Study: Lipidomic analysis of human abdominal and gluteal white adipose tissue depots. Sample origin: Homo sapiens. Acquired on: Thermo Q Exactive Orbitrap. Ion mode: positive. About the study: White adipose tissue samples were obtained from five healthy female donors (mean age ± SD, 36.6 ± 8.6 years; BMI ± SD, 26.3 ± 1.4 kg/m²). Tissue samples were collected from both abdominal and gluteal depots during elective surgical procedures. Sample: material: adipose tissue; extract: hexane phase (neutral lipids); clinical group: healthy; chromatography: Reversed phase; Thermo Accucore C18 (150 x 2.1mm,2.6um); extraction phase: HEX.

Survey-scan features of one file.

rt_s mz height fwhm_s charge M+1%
1121 447.2790 3.1e5 18 - -
1124 896.9151 1.6e6 21 - -
1124 879.7444 1.5e6 31 1 87
1124 870.8939 1.3e6 39 - -
1124 849.7583 8.0e5 18 - -
1124 261.2215 4.1e5 16 - -
1126 284.3315 3.3e5 24 - -
1129 900.7132 1.4e6 18 - -
1129 951.7385 1.2e6 18 1 84
1129 901.7800 9.5e5 16 - -
1129 947.8432 8.1e5 24 - -
1129 877.8074 6.2e5 29 - -
1129 311.2218 4.5e5 29 - -
1129 311.2583 3.3e5 31 - -
1132 946.8380 8.2e5 31 - -
1132 272.2587 6.7e5 42 - -
1134 752.6746 1.1e6 16 - -
1134 891.7830 7.9e5 39 - -
1134 828.6561 6.9e5 24 - -
1134 871.5921 6.9e5 10 - -
1134 597.4879 5.7e5 31 - -
1134 533.4573 4.4e5 18 - -
1134 512.4161 3.5e5 21 - -
1134 251.2008 2.9e5 34 - -
1137 806.6459 1.3e6 21 - -
1137 507.4421 8.4e5 18 - -
1137 305.3036 2.3e5 10 - -
1139 535.4728 1.1e6 16 - -
1139 392.2883 6.6e5 39 - -
1139 488.3955 5.7e5 29 - -
1139 300.2901 4.7e5 29 - -
1139 327.0081 3.4e5 21 - -
1139 283.1905 2.7e5 16 - -
1142 570.4592 3.5e5 31 - -
1145 853.6682 1.6e6 16 1 60
1145 371.3160 4.2e5 18 - -
1145 259.1541 4.1e5 29 - -
1145 563.5052 3.0e5 13 - -
1145 328.2484 3.0e5 29 - -
1147 879.6836 1.5e6 18 1 56
1147 813.6830 1.3e6 26 - -
1147 944.7046 1.3e6 50 - -
1147 827.6584 1.1e6 24 - -
1147 304.3003 1.1e6 546 - -
1147 905.6933 1.1e6 24 - -
1147 509.4578 8.3e5 13 - -
1147 769.7123 6.8e5 10 - -
1147 378.2491 6.3e5 50 - -
1147 279.1596 4.8e5 39 - -
1147 424.3637 3.8e5 18 - -
1147 452.3953 3.6e5 29 - -
1147 341.3054 2.5e5 16 - -
1150 446.2756 1.3e6 383 - -
1150 995.7293 1.2e6 13 - -
1150 561.4884 8.3e5 16 - -
1150 937.8023 8.0e5 24 - -
1150 913.8031 7.2e5 13 - -
1150 327.0784 5.5e5 47 - -
1150 313.1436 4.6e5 37 - -
1150 680.4791 4.6e5 24 - -
1150 293.2114 4.1e5 24 - -
1150 284.2954 3.2e5 13 - -
1155 395.3640 1.0e6 284 - -
1166 804.7175 1.0e6 10 - -
1176 851.7734 1.5e6 16 - -
1176 279.2326 5.2e5 42 - -
1181 263.2375 4.5e5 21 - -
1184 873.6341 1.5e6 21 - -
1186 496.4455 8.4e5 26 - -
1186 313.2741 6.0e5 39 - -
1194 945.7122 1.3e6 21 - -
1197 589.5202 9.9e5 10 - -
1197 596.4390 6.8e5 16 - -
1197 516.4269 6.3e5 45 - -
1200 908.7140 8.2e5 10 - -
1200 854.7628 8.0e5 26 - -
1200 752.7157 5.2e5 13 - -
1200 464.3588 5.1e5 13 - -
1202 418.2441 1.2e6 37 - -
1202 818.7272 1.2e6 21 1 43
1202 778.7301 8.6e5 13 - -
1202 640.4655 5.5e5 29 - -
1202 362.2259 5.4e5 23 - -
1202 805.7484 4.0e5 10 - -
1205 452.3229 8.4e5 37 - -
1205 906.7933 8.3e5 13 - -
1205 552.4119 7.0e5 37 - -
1205 942.8138 6.8e5 13 - -
1205 312.3630 5.8e5 31 - -
1205 971.7420 4.6e5 16 - -
1205 793.7102 4.1e5 13 - -
1205 508.3858 3.9e5 29 - -
1205 394.3530 3.3e5 18 - -
1207 509.4575 1.3e6 13 1 39
1207 861.6628 1.1e6 13 - -
1207 934.7179 6.9e5 10 - -
1210 917.7570 1.2e6 13 - -
1210 907.7807 9.4e5 10 - -
1210 829.6675 8.0e5 10 - -
1210 438.3794 5.6e5 13 - -
1213 537.4886 8.9e5 21 - -
1213 378.2494 5.6e5 24 - -
1213 272.2589 4.9e5 29 - -
1213 371.3160 4.6e5 16 - -
1213 297.2429 4.5e5 34 - -
1215 446.2754 1.1e6 31 - -
1215 787.6794 8.7e5 18 - -
1215 339.2899 5.1e5 26 - -
1215 327.3823 3.8e5 13 - -
1228 921.7247 1.4e6 13 - -
1231 884.7808 1.2e6 11 - -
1239 896.7158 1.4e6 31 - -
1239 579.5274 8.7e5 19 - -
1244 508.3858 4.6e5 21 - -
1247 843.6881 8.7e5 29 - -
1249 849.8843 1.6e6 16 - -
1249 883.7902 9.9e5 29 - -
1252 830.7609 1.3e6 21 - -
1252 482.4062 5.3e5 29 - -
1255 869.7029 1.2e6 45 1 80
1255 418.2443 1.1e6 39 - -
1255 313.2741 5.4e5 42 - -
1255 279.2326 4.2e5 37 - -
1257 885.8093 8.3e5 16 - -
1257 947.7365 8.2e5 18 - -
1260 857.7828 1.0e6 18 - -
1260 896.7664 9.6e5 24 - -
1260 921.7276 8.0e5 21 - -
1260 612.5574 5.3e5 26 - -
1263 488.3956 5.0e5 23 - -
1265 864.7068 1.4e6 10 - -
1265 395.3643 9.5e5 37 - -
1265 884.8068 9.2e5 16 - -
1265 452.3227 8.1e5 21 - -
1265 870.7914 4.6e5 13 - -
1268 272.2590 5.8e5 44 - -
1268 570.4583 5.2e5 16 - -
1268 596.4379 4.7e5 18 - -
1268 269.2112 3.8e5 13 - -
1270 391.2848 1.3e6 23 1 30
1270 818.7609 9.3e5 10 - -
1270 251.1857 8.1e5 21 - -
1270 663.4544 7.2e5 18 - -
1270 516.4272 6.8e5 24 - -
1270 795.7280 5.4e5 24 - -
1270 818.7234 5.3e5 21 - -
1270 438.3796 5.2e5 45 - -
1273 957.7888 1.1e6 13 1 87
1273 326.3786 9.9e5 39 - -
1273 591.5350 7.8e5 24 - -
1273 297.2430 4.5e5 18 - -
1273 610.5418 4.2e5 26 - -
1281 944.8545 9.6e5 13 - -
1286 903.0970 1.2e6 13 - -
1296 875.9732 1.4e6 13 - -
1296 877.6166 1.0e6 21 - -
1302 877.0679 1.2e6 23 - -
1304 601.5202 1.3e6 21 - -
1307 850.9916 9.8e5 16 - -
1307 851.6090 8.9e5 13 - -
1309 851.9234 1.3e6 10 - -
1309 549.4887 1.2e6 26 1 45
1309 849.9846 8.3e5 13 - -
1315 575.5044 1.4e6 24 - -
1315 898.7336 1.3e6 44 - -
1315 876.6385 1.0e6 10 - -
1315 924.7371 7.1e5 16 - -
1315 508.3856 4.4e5 37 - -
1317 576.5077 8.9e5 13 - -
1317 327.3820 3.5e5 50 - -
1320 933.7891 1.5e6 16 1 63
1320 949.7447 1.3e6 24 1 55
1320 566.5233 5.8e5 29 - -
1320 580.5390 5.8e5 16 - -
1320 851.5836 4.9e5 18 - -
1323 523.4733 1.3e6 16 1 52
1323 825.8405 1.1e6 10 - -
1323 923.7344 9.4e5 21 - -
1323 563.5045 8.1e5 13 - -
1323 978.8494 5.8e5 13 - -
1323 589.5566 3.4e5 21 - -
1323 362.2260 2.9e5 18 - -
1325 845.7023 9.9e5 13 1 68
1325 780.7452 7.0e5 10 - -
1325 464.3591 4.5e5 52 - -
1325 341.3056 3.5e5 26 - -
1328 959.8062 1.1e6 16 - -
1328 898.8227 7.7e5 13 - -
1328 535.5099 6.2e5 16 - -
1330 563.5405 1.3e6 18 1 49
1330 395.3643 1.1e6 637 - -
1330 589.5200 7.5e5 13 - -
1330 617.5514 6.3e5 21 - -
1330 419.2482 3.2e5 31 - -
1330 283.1905 3.1e5 26 - -
1330 611.5452 3.1e5 24 - -
1333 968.8646 1.1e6 21 1 81
1333 813.7319 1.1e6 13 1 50
1333 796.7395 7.4e5 50 - -
1333 791.7514 6.9e5 10 - -
